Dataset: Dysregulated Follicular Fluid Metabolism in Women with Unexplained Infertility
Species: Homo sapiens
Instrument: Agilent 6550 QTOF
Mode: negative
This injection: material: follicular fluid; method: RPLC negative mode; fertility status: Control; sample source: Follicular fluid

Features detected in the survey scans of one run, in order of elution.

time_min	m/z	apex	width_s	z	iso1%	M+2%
6.52	167.0149	5.4e2	6	-	-	-
6.53	439.1249	1.7e3	65	-	-	-
6.53	483.1513	1.2e3	62	-	-	-
6.53	371.1678	1.1e3	6	-	-	-
6.53	375.2109	9.2e2	19	-	-	-
6.53	366.1844	9.2e2	38	-	-	-
6.53	408.1496	8.0e2	7	-	-	-
6.53	492.0281	5.9e2	14	-	-	-
6.53	570.9978	5.5e2	26	-	-	-
6.53	500.2630	5.3e2	17	-	-	-
6.55	310.9841	1.5e3	53	-	-	-
6.55	482.1565	1.0e3	80	-	-	-
6.55	516.9902	9.2e2	21	-	-	-
6.55	250.9858	7.9e2	12	-	-	-
6.55	135.0395	7.0e2	43	-	-	-
6.55	171.0153	4.7e2	6	-	-	-
6.57	328.9847	1.7e3	13	-	-	-
6.57	499.0005	1.2e3	19	-	-	-
6.57	196.9798	1.0e3	61	-	-	-
6.57	200.9925	9.6e2	43	-	-	-
6.57	208.9846	9.1e2	8	-	-	-
6.57	271.0147	6.0e2	21	-	-	-
6.58	413.1892	2.8e3	78	-	-	-
6.58	292.9801	2.0e3	36	-	-	-
6.58	486.9998	1.6e3	23	-	-	-
6.58	468.9949	1.4e3	14	-	-	-
6.58	444.9970	1.3e3	22	-	-	-
6.58	258.9944	1.2e3	25	-	-	-
6.58	478.9926	1.2e3	22	-	-	-
6.58	168.8305	1.1e3	174	-	-	-
6.58	140.9902	1.0e3	43	-	-	-
6.58	578.9985	6.3e2	26	-	-	-
6.58	410.1588	5.2e2	9	-	-	-
6.60	236.9854	1.2e3	33	-	-	-
6.60	196.9845	1.0e3	14	-	-	-
6.60	132.8647	1.0e3	73	-	-	-
6.60	270.9761	9.3e2	14	-	-	-
6.60	154.9224	8.4e2	36	-	-	-
6.60	198.9766	7.9e2	16	-	-	-
6.60	347.1768	7.2e2	10	-	-	-
6.60	554.2924	5.9e2	11	-	-	-
6.62	214.9874	1.5e3	40	-	-	-
6.62	407.1317	1.3e3	26	-	-	-
6.62	531.0014	9.8e2	21	-	-	-
6.62	513.0016	9.8e2	20	-	-	-
6.62	429.2558	6.5e2	34	-	-	-
6.62	188.8652	6.0e2	15	-	-	-
6.62	491.1837	5.8e2	15	-	-	-
6.62	257.1700	5.3e2	17	-	-	-
6.66	318.9827	2.1e3	42	-	-	-
6.66	420.9879	1.9e3	37	-	-	-
6.66	370.9868	1.8e3	22	-	-	-
6.66	547.0072	1.5e3	23	-	-	-
6.66	180.9804	1.5e3	15	-	-	-
6.66	197.1478	1.4e3	28	-	-	-
6.66	226.9880	1.2e3	45	-	-	-
6.66	426.1110	1.2e3	39	-	-	-
6.66	536.9975	1.0e3	30	-	-	-
6.66	244.9744	1.0e3	20	-	-	-
6.66	183.8733	9.5e2	49	-	-	-
6.66	550.9988	8.9e2	42	-	-	-
6.66	164.9854	7.3e2	26	-	-	-
6.66	256.8156	6.4e2	22	-	-	-
6.66	555.1393	6.2e2	19	-	-	-
6.66	590.9987	4.7e2	13	-	-	-
6.66	291.1536	4.6e2	20	-	-	-
6.70	286.9851	2.0e3	57	-	-	-
6.70	278.9801	1.9e3	41	-	-	-
6.70	333.1971	1.6e3	41	-	-	-
6.70	484.9938	1.4e3	45	-	-	-
6.70	464.9913	1.3e3	15	-	-	-
6.70	268.9892	1.3e3	13	-	-	-
6.70	178.9820	1.2e3	25	-	-	-
6.70	543.0013	1.2e3	44	-	-	-
6.70	296.9850	1.2e3	18	-	-	-
6.70	210.9929	9.9e2	11	-	-	-
6.70	541.0014	8.5e2	32	-	-	-
6.70	553.1368	7.9e2	41	-	-	-
6.70	595.0053	5.5e2	9	-	-	-
6.70	135.8902	5.1e2	15	-	-	-
6.70	117.9242	4.9e2	23	-	-	-
6.71	414.9873	1.8e3	36	-	-	-
6.71	310.9811	1.5e3	15	-	-	-
6.71	438.1309	1.2e3	55	-	-	-
6.71	288.9918	1.2e3	6	-	-	-
6.71	477.0467	1.2e3	14	-	-	-
6.71	357.9878	8.7e2	28	-	-	-
6.71	207.0001	7.0e2	12	-	-	-
6.71	220.9970	6.0e2	10	-	-	-
6.71	619.0044	5.2e2	25	-	-	-
6.75	486.9968	1.6e3	13	-	-	-
6.75	446.9913	1.5e3	36	-	-	-
6.75	232.9789	1.5e3	92	-	-	-
6.75	268.9834	1.3e3	59	-	-	-
6.75	527.0023	1.1e3	15	-	-	-
6.75	238.9891	1.0e3	23	-	-	-
6.75	411.1731	9.9e2	20	-	-	-
6.75	537.2563	9.5e2	6	-	-	-
6.75	357.9828	8.5e2	35	-	-	-
6.75	435.1386	7.6e2	25	-	-	-
6.75	217.8440	7.1e2	24	-	-	-
6.75	584.9975	7.0e2	14	-	-	-
6.75	253.0771	7.0e2	23	-	-	-
6.75	174.9920	5.9e2	17	-	-	-
6.75	619.2635	5.8e2	23	-	-	-
6.75	610.9986	5.2e2	25	-	-	-
6.75	401.1545	4.3e2	13	-	-	-
6.76	468.9998	1.7e3	53	-	-	-
6.76	430.9916	1.5e3	47	-	-	-
6.76	432.1756	1.5e3	28	-	-	-
6.76	496.9996	1.4e3	25	-	-	-
6.76	495.0011	1.3e3	46	-	-	-
6.76	524.9975	1.3e3	24	-	-	-
6.76	510.9934	1.2e3	31	-	-	-
6.76	233.1445	9.2e2	25	-	-	-
6.76	235.8515	9.2e2	84	-	-	-
6.78	350.9876	2.1e3	37	-	-	-
6.78	230.9805	1.9e3	23	-	-	-
6.78	398.9901	1.8e3	23	-	-	-
6.78	414.1937	1.0e3	64	-	-	-
6.78	561.1670	9.4e2	34	-	-	-
6.78	592.9946	6.1e2	14	-	-	-
6.80	364.9847	2.1e3	34	-	-	-
6.80	447.1551	1.3e3	38	-	-	-
6.80	178.9865	1.3e3	11	-	-	-
6.80	365.1828	9.9e2	11	-	-	-
6.80	190.9889	9.2e2	47	-	-	-
6.80	250.9895	9.0e2	39	-	-	-
6.80	159.8733	7.3e2	32	-	-	-
6.80	610.4058	7.3e2	4	-	-	-
6.80	589.0070	6.9e2	24	-	-	-
6.80	176.8301	6.4e2	44	-	-	-
6.80	448.2945	6.0e2	21	-	-	-
6.81	459.1895	2.2e3	32	1	36	-
6.81	344.9890	1.9e3	20	-	-	-
6.81	500.9970	1.4e3	22	-	-	-
6.81	132.8781	1.3e3	14	-	-	-
6.81	128.9917	9.3e2	59	-	-	-
6.81	140.9139	8.1e2	61	-	-	-
6.81	183.8750	7.4e2	26	-	-	-
6.81	612.9983	5.4e2	12	-	-	-
6.81	574.0215	5.3e2	13	-	-	-
6.85	254.9828	2.5e3	22	-	-	-
6.85	422.9931	2.3e3	64	-	-	-
6.85	161.8395	2.0e3	325	-	-	-
6.85	524.9916	1.2e3	30	-	-	-
6.85	483.0665	1.0e3	43	-	-	-
6.85	227.8730	6.1e2	22	-	-	-
6.85	273.8241	6.0e2	12	-	-	-
6.89	328.9753	2.1e3	15	-	-	-
6.89	480.9982	1.5e3	43	-	-	-
6.89	186.9910	1.1e3	30	-	-	-
6.89	233.1481	1.1e3	28	-	-	-
6.89	499.2676	1.0e3	33	-	-	-
6.89	283.2540	9.2e2	21	-	-	-
6.89	150.8826	8.1e2	51	-	-	-
6.89	258.8133	5.9e2	22	-	-	-
6.89	110.9044	5.7e2	26	-	-	-
6.91	498.9950	1.5e3	23	-	-	-
6.91	335.2133	1.5e3	40	-	-	-
6.91	143.8612	1.4e3	179	-	-	-
6.91	222.9937	9.8e2	11	-	-	-
6.91	433.9989	8.6e2	18	-	-	-
6.91	208.9860	8.4e2	24	-	-	-
6.91	168.9435	7.8e2	81	-	-	-
6.91	150.8557	7.6e2	19	-	-	-
6.91	262.7777	6.7e2	31	-	-	-
6.91	576.0283	5.9e2	14	-	-	-
6.91	609.0059	5.6e2	5	-	-	-
6.91	538.0507	5.4e2	16	-	-	-
6.91	623.0107	4.5e2	12	-	-	-
6.94	230.9835	2.0e3	18	-	-	-
6.94	172.8315	1.4e3	10	-	-	-
6.94	294.9795	1.4e3	24	-	-	-
6.94	548.9932	1.1e3	9	-	-	-
6.94	577.0078	9.8e2	20	-	-	-
6.94	600.9965	7.6e2	14	-	-	-
6.96	418.9853	2.1e3	35	-	-	-
6.96	376.9822	2.1e3	19	-	-	-
6.96	312.9842	1.5e3	11	-	-	-
6.96	241.1733	1.3e3	43	-	-	-
6.96	447.1503	1.1e3	16	-	-	-
6.96	411.1766	1.0e3	13	-	-	-
6.96	144.9881	9.3e2	42	-	-	-
6.96	244.9966	9.0e2	30	-	-	-
6.96	168.8673	8.2e2	81	-	-	-
6.96	485.0680	7.7e2	13	-	-	-
6.96	445.1785	6.1e2	8	-	-	-
6.98	366.9809	2.0e3	14	-	-	-
6.98	429.1203	1.5e3	48	-	-	-
6.98	522.9880	1.4e3	17	-	-	-
6.98	301.8182	8.4e2	34	-	-	-
6.98	149.0557	7.3e2	52	-	-	-
6.98	269.1252	6.7e2	33	-	-	-
6.99	464.9958	1.9e3	26	-	-	-
6.99	476.9893	1.8e3	18	-	-	-
6.99	162.0142	9.4e2	71	-	-	-
6.99	349.1051	8.1e2	36	-	-	-
6.99	349.1886	7.5e2	10	-	-	-
6.99	519.1881	5.9e2	17	-	-	-
